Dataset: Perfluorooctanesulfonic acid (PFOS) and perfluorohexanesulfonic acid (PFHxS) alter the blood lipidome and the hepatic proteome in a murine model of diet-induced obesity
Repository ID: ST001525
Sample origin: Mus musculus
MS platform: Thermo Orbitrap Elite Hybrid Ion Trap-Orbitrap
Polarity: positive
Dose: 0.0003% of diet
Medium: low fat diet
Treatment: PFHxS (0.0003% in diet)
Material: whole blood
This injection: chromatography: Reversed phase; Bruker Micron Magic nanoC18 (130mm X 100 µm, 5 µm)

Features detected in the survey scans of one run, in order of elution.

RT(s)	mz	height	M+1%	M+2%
1752	452.870	1.5e3	-	-
1752	470.098	9.8e2	-	-
1754	432.885	4.5e3	-	-
1754	393.298	2.5e3	31	-
1754	434.882	1.8e3	-	-
1754	521.330	1.1e3	-	-
1754	454.867	1.1e3	-	-
1754	450.873	7.7e2	-	-
1755	441.298	9.4e2	-	-
1755	469.081	8.5e2	-	-
1755	413.178	6.1e2	-	-
1756	493.277	1.4e3	-	-
1756	565.071	8.3e2	-	-
1756	389.194	6.6e2	-	-
1756	580.124	6.3e2	-	-
1758	522.135	2.2e3	-	-
1758	475.251	2.2e3	-	-
1758	393.225	2.1e3	-	-
1758	568.288	1.3e3	-	-
1758	373.081	8.1e2	-	-
1758	617.137	7.4e2	-	-
1758	607.210	7.0e2	-	-
1758	418.033	6.9e2	-	-
1761	470.296	8.3e2	-	-
1761	365.157	7.1e2	-	-
1761	443.141	6.7e2	-	-
1762	584.276	2.6e3	29	-
1762	428.891	2.3e3	-	-
1762	523.114	8.2e2	-	-
1762	1044.036	8.0e2	-	-
1765	418.280	1.0e3	-	-
1767	606.257	1.1e3	-	-
1769	516.374	7.7e2	-	-
1769	1043.534	6.7e2	-	-
1774	503.362	6.7e2	-	-
1775	564.140	2.1e3	28	-
1779	447.257	6.2e2	-	-
1780	519.278	1.2e3	-	-
1780	413.077	1.0e3	-	-
1782	413.178	8.3e2	-	-
1783	502.359	1.8e3	-	-
1783	598.299	1.6e3	-	-
1783	514.322	1.0e3	-	-
1788	508.317	9.9e2	-	-
1789	356.103	7.8e2	-	-
1789	441.209	6.2e2	-	-
1794	560.401	7.5e2	-	-
1796	507.314	3.6e3	-	-
1799	432.885	8.1e3	-	-
1799	428.891	3.8e3	-	-
1799	434.882	3.0e3	-	-
1799	452.870	2.1e3	-	-
1799	436.879	6.3e2	-	-
1801	558.349	1.9e3	-	-
1801	563.304	9.7e2	-	-
1804	413.077	9.7e2	-	-
1804	664.161	8.4e2	45	-
1804	367.173	6.8e2	-	-
1816	357.073	6.5e2	-	-
1816	418.033	6.3e2	-	-
1818	602.375	1.5e3	-	-
1818	470.099	1.0e3	-	-
1818	604.427	7.9e2	-	-
1818	607.330	7.7e2	-	-
1818	399.178	7.3e2	-	-
1819	430.888	3.6e3	-	-
1819	687.201	7.8e2	-	-
1819	365.105	6.7e2	-	-
1821	539.210	6.5e2	-	-
1825	594.340	7.0e2	-	-
1825	469.204	6.4e2	-	-
1825	593.329	6.2e2	-	-
1830	430.888	6.7e3	6	75
1830	428.891	3.3e3	-	-
1830	434.882	2.5e3	-	-
1830	454.867	1.3e3	-	-
1830	452.870	1.2e3	-	-
1830	815.214	6.6e2	-	-
1832	425.311	6.2e3	20	-
1832	442.338	4.8e3	-	-
1833	646.401	8.7e2	-	-
1836	443.341	1.3e3	-	-
1840	491.319	1.6e3	-	-
1840	413.076	6.6e2	-	-
1846	469.337	9.0e2	-	-
1850	690.427	8.3e2	-	-
1855	373.220	2.6e3	-	-
1855	427.194	1.7e3	-	-
1855	751.439	9.0e2	-	-
1855	486.364	7.9e2	-	-
1858	522.279	1.2e3	-	-
1859	934.947	6.4e2	-	-
1861	734.453	6.8e2	-	-
1863	452.871	1.2e3	-	-
1863	482.068	8.9e2	-	-
1863	505.298	6.4e2	-	-
1864	441.072	3.5e3	26	-
1866	467.095	9.9e2	-	-
1866	582.304	9.5e2	50	-
1866	367.992	6.3e2	-	-
1867	481.064	2.5e3	-	-
1867	459.083	1.6e3	30	-
1867	456.317	8.4e2	-	-
1869	418.033	6.8e2	-	-
1871	461.272	2.0e3	-	-
1873	467.225	7.0e2	-	-
1873	562.111	6.7e2	-	-
1873	439.290	6.3e2	-	-
1874	432.885	3.3e3	-	-
1874	428.891	2.6e3	-	-
1874	454.867	9.5e2	-	-
1876	584.356	9.4e2	-	-
1876	507.101	6.9e2	-	-
1876	488.092	6.8e2	-	-
1878	580.320	7.0e2	-	-
1881	554.176	8.9e3	37	22
1881	445.277	2.8e3	27	-
1881	525.375	9.5e2	-	-
1881	440.322	7.7e2	-	-
1881	480.157	6.6e2	-	-
1886	557.163	9.4e2	-	-
1888	468.317	8.0e2	-	-
1889	414.061	3.2e3	26	-
1889	454.053	1.2e3	-	-
1889	432.072	6.0e2	-	-
1892	490.299	1.9e3	-	-
1892	485.343	9.9e2	-	-
1893	815.214	6.1e2	-	-
1896	560.131	2.8e3	-	-
1901	556.173	1.0e3	-	-
1904	430.888	4.4e3	-	-
1904	434.882	1.8e3	-	-
1904	488.092	6.2e2	-	-
1904	579.372	6.2e2	-	-
1905	601.189	8.8e3	32	7
1905	428.891	2.2e3	-	-
1905	596.234	8.5e2	-	-
1908	471.307	1.5e3	-	-
1908	579.207	8.2e2	-	-
1908	450.873	7.0e2	-	-
1908	574.416	6.3e2	-	-
1911	471.184	1.9e3	-	-
1912	432.885	3.9e3	-	-
1913	377.230	9.3e2	-	-
1921	523.263	7.9e2	-	-
1925	363.178	8.9e2	-	-
1925	413.077	7.1e2	-	-
1925	533.191	7.0e2	-	-
1927	430.888	5.6e3	-	-
1927	565.356	5.1e3	-	-
1927	432.885	4.4e3	-	-
1927	428.891	2.5e3	-	-
1927	434.882	1.9e3	-	-
1927	505.298	1.1e3	-	-
1927	452.870	8.8e2	-	-
1927	500.343	6.9e2	-	-
1935	527.210	8.3e2	-	-
1936	560.400	3.6e3	28	-
1936	566.359	1.4e3	-	-
1936	664.198	1.4e3	-	-
1939	517.228	6.2e2	-	-
1941	547.345	9.3e2	-	-
1941	557.220	7.1e2	-	-
1944	601.247	9.1e2	-	-
1944	455.189	7.8e2	-	-
1947	542.390	7.2e2	-	-
1950	391.209	1.4e3	-	-
1950	758.454	7.2e2	-	-
1951	351.214	6.2e2	-	-
1953	403.246	1.5e3	-	-
1953	401.217	1.4e3	32	-
1953	411.199	1.1e3	-	-
1955	560.131	8.0e3	-	-
1955	761.589	1.7e3	-	-
1955	562.128	1.5e3	-	-
1955	442.213	1.1e3	-	-
1955	635.375	8.7e2	-	-
1957	430.888	4.5e3	-	-
1957	432.885	4.3e3	-	-
1957	428.891	2.2e3	-	-
1957	434.882	2.1e3	-	-
1957	454.867	1.1e3	-	-
1957	604.354	6.4e2	-	-
1960	687.914	8.9e2	-	-
1960	802.481	8.6e2	-	-
1960	674.432	6.2e2	-	-
1961	580.105	1.8e3	-	-
1961	452.870	1.3e3	-	-
1961	832.241	6.4e2	-	-
1961	519.293	6.3e2	-	-
1963	657.388	7.9e2	73	-
1963	582.102	6.4e2	-	-
1966	631.354	8.5e2	-	-
1966	718.458	8.3e2	-	-
1966	665.901	6.7e2	-	-
1967	566.309	1.6e3	-	-
1967	709.927	1.2e3	-	-
1967	679.902	6.8e2	-	-
1967	846.506	6.6e2	-	-
1969	689.299	9.7e2	-	-
